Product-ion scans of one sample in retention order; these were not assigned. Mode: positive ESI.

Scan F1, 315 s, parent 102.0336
m/z (Th): 79.0189,85.0307,88.0225,91.0264,97.0305,100.0357
height: 0.38,0.20,1.00,0.36,0.40,0.26

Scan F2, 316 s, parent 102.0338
m/z (Th): 79.0182,84.9611,88.0231
height: 0.57,0.27,1.00

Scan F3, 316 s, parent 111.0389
m/z (Th): 75.1025,88.0206,91.0284,96.0110,96.0792,97.0279,99.0109,105.0175,111.0378
height: 0.34,0.54,0.38,1.00,0.08,0.78,0.74,0.28,0.40

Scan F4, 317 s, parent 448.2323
m/z (Th): 85.0326,133.0653,149.0628,261.1133,279.1233,297.1358,311.1880,325.2085,388.2051,431.2382
height: 0.38,0.75,0.34,0.28,0.30,1.00,0.36,0.31,0.33,0.28

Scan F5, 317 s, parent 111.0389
m/z (Th): 79.0164,87.0059,88.0243,97.0265,99.0126,100.0317,100.9444,105.0133
height: 0.25,1.00,0.97,0.26,0.41,0.30,0.25,0.21

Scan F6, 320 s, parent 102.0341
m/z (Th): 79.0164,84.9565,88.0229,97.0291
height: 0.31,0.36,0.46,1.00

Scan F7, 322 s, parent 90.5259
m/z (Th): 79.0182,88.0226
height: 0.45,1.00

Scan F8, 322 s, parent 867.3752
m/z (Th): 159.1424,339.0104,429.7612,432.8659,437.1916,437.5148,451.1748,453.1687,454.1713,455.1659
height: 0.06,0.06,0.07,0.07,0.11,0.06,0.06,1.00,0.44,0.14

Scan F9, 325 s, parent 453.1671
m/z (Th): 111.0840,133.0634,138.1468,150.1059,188.9422,263.8735,330.9084,352.9765,380.4420,453.1698
height: 0.50,0.37,0.51,0.35,0.37,0.36,0.58,0.35,0.33,1.00

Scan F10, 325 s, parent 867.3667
m/z (Th): 225.1469,422.9927,453.1671,454.1760,455.1835,586.6923,588.8853,589.0010,627.9364,794.7983
height: 0.41,0.40,1.00,0.33,0.31,0.31,0.42,0.41,0.30,0.41

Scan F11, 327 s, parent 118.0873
m/z (Th): 100.0199,104.6388,115.1816,118.0859
height: 0.17,0.22,0.22,1.00

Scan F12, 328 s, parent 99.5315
m/z (Th): 88.0208,99.5314
height: 0.24,1.00

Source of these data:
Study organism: Homo sapiens
MS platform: maXis
Study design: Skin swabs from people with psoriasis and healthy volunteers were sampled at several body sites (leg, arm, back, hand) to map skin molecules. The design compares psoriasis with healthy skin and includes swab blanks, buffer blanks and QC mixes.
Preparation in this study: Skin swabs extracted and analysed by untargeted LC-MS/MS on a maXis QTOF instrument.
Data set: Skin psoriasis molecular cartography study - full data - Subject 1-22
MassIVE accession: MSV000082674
